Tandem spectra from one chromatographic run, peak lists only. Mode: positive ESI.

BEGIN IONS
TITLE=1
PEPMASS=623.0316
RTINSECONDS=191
623.0316 100
540.0037 87
477.9847 35
558.0157 28
393.9635 22
475.9893 21
455.9833 17
413.9703 14
415.9668 11
331.9440 11
END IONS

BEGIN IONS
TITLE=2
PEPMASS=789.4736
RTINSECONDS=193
789.4736 100
417.2674 13
729.4502 12
730.4532 5
414.2564 4
512.3710 4
470.3203 4
428.2733 3
418.2690 3
357.2437 3
END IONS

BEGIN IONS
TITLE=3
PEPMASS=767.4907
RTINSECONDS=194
324.2429 100
264.2182 95
685.4269 59
625.4050 44
325.2422 42
207.1575 39
703.4357 33
686.4313 32
568.3415 31
643.4113 31
END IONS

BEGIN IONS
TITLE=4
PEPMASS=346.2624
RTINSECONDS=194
346.2618 100
105.0410 51
173.1116 10
117.0428 8
289.1097 8
211.0552 6
103.0279 6
193.0845 5
165.0486 5
228.0735 4
END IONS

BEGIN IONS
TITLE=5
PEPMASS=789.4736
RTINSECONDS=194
789.4728 100
417.2666 13
729.4512 12
730.4542 5
414.2564 5
418.2692 5
470.3212 4
512.3687 4
357.2440 3
428.2700 3
END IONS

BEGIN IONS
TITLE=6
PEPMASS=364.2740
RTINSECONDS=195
234.1308 100
215.0686 46
205.0815 18
233.0798 17
235.1349 16
105.0408 10
117.0418 9
164.0844 9
248.0902 8
264.2186 7
END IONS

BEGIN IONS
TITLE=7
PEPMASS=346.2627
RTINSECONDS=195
346.2632 100
105.0409 24
211.0586 7
187.0902 5
100.0815 4
123.0529 4
199.1274 4
END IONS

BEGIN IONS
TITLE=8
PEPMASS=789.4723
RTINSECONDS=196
789.4733 100
417.2665 15
729.4513 11
414.2565 6
730.4526 5
418.2685 5
470.3188 4
456.3042 3
512.3682 3
357.2428 3
END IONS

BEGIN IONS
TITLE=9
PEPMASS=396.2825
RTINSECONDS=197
187.0919 100
213.1091 24
227.1268 17
171.0589 16
188.0952 14
269.1752 13
396.2820 5
199.0931 4
214.1151 3
270.1783 3
END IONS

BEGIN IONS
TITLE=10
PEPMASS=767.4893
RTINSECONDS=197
264.2184 100
324.2417 74
325.2410 47
685.4221 38
195.0833 34
703.4405 31
568.3444 30
625.4033 30
643.4133 27
369.2139 26
END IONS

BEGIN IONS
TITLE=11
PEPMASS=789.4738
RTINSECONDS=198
789.4723 100
417.2659 14
729.4500 12
730.4548 7
418.2684 5
470.3228 5
414.2560 4
710.4826 4
512.3666 4
456.3042 4
END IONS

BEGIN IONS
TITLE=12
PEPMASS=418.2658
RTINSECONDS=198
418.2669 100
313.1484 14
105.0416 10
391.1993 9
114.0988 3
314.1495 3
147.0925 2
235.0985 2
416.3187 2
392.2050 2
END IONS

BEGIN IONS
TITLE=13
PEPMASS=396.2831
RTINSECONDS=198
187.0920 100
213.1106 20
227.1263 18
269.1757 12
171.0598 12
188.0969 10
199.0940 5
315.9898 4
396.2824 4
394.3346 4
END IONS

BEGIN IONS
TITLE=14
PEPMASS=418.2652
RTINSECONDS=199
418.2649 100
313.1493 11
105.0412 8
391.2002 5
416.3080 2
105.0044 2
314.1519 2
109.0715 2
114.1015 2
416.2475 2
END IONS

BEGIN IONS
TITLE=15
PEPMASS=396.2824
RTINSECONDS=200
187.0920 100
213.1103 19
227.1258 17
188.0963 14
171.0577 11
269.1749 5
199.0955 4
396.2824 4
227.1611 3
157.0433 3
END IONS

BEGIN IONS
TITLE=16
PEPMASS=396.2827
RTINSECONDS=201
187.0918 100
213.1097 17
171.0591 16
188.0963 14
227.1263 13
269.1768 11
315.9927 6
214.1131 4
199.0925 4
394.3433 4
END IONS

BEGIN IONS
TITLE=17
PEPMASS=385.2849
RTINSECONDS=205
385.2846 100
215.0673 10
117.0431 9
233.0840 7
105.0414 6
205.0875 5
359.1167 4
131.0617 3
123.0921 3
END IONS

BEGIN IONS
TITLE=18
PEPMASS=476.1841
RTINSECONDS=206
208.0253 100
175.0895 50
163.9950 31
151.9937 16
135.9977 15
209.0267 12
176.0932 12
147.0925 11
117.0424 9
105.0424 8
END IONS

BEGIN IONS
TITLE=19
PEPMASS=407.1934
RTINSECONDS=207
105.0048 100
105.0410 90
303.1255 30
407.1916 24
251.0922 18
329.1423 9
225.0751 7
106.0452 7
103.0251 7
304.1312 6
END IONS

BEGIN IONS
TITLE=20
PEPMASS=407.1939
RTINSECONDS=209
105.0049 100
105.0411 92
303.1259 27
251.0916 25
407.1935 18
106.0447 8
225.0740 7
329.1439 7
106.0094 6
304.1324 4
END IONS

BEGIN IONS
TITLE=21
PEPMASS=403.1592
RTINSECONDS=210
105.0410 100
105.0050 86
403.1611 28
303.1265 24
251.0925 18
225.0763 12
191.1226 9
163.1252 7
329.1447 6
400.2671 6
END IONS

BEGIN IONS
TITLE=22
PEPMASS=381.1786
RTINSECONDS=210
117.0427 100
115.0254 14
229.0843 14
131.0244 10
119.0568 8
118.0463 8
215.0661 7
247.0949 7
219.0994 6
233.0776 6
END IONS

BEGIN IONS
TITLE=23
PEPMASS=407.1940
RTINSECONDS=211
105.0411 100
105.0048 93
303.1257 25
407.1937 19
251.0919 19
106.0453 10
225.0732 9
106.0090 7
329.1426 6
304.1292 6
END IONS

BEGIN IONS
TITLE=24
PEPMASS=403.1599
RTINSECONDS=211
105.0410 100
105.0050 90
251.0926 29
403.1595 28
303.1273 17
191.1244 11
329.1400 9
163.1246 7
400.2710 7
217.1394 7
END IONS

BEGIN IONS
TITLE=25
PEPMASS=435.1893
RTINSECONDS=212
105.0048 100
205.9927 17
105.0412 14
106.0080 14
433.2921 9
206.9989 9
173.0087 7
77.0059 6
114.0990 6
270.1322 5
END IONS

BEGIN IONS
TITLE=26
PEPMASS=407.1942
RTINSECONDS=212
105.0048 100
105.0412 97
303.1261 26
407.1939 19
251.0917 16
106.0446 9
225.0738 7
106.0081 7
329.1431 5
252.0944 5
END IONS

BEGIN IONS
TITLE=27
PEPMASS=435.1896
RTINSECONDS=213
105.0050 100
205.9922 34
105.0406 27
206.9973 12
173.0094 11
106.0080 11
77.0053 10
135.0538 9
270.1372 7
166.0630 6
END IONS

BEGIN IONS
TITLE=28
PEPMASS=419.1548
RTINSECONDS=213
313.1480 100
391.1944 62
419.1562 61
105.0425 52
114.1004 43
314.1488 31
257.2129 17
191.1259 16
417.1720 15
273.2099 14
END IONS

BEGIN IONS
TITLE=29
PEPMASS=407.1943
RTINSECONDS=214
105.0411 100
105.0050 96
303.1257 22
251.0914 21
407.1942 17
106.0443 9
225.0745 8
329.1432 7
106.0084 7
304.1302 5
END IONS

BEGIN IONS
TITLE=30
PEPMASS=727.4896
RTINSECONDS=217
727.4887 100
667.4648 33
725.4528 16
668.4696 13
635.4392 9
666.4369 5
636.4485 4
403.1598 4
388.2426 3
396.1867 3
END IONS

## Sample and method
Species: Moorena bouillonii
Acquired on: impact HD
Study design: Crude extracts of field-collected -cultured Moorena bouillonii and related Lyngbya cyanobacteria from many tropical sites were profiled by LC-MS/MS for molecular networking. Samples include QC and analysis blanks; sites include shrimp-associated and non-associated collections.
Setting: Guam
Extract: dichloromethane-methanol (2:1)
Shrimp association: nonshrimp
Latitude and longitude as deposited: 13.44 N, 144.64 E
Material: cyanobacterial biomass
Dataset: Moorena bouillonii extracts
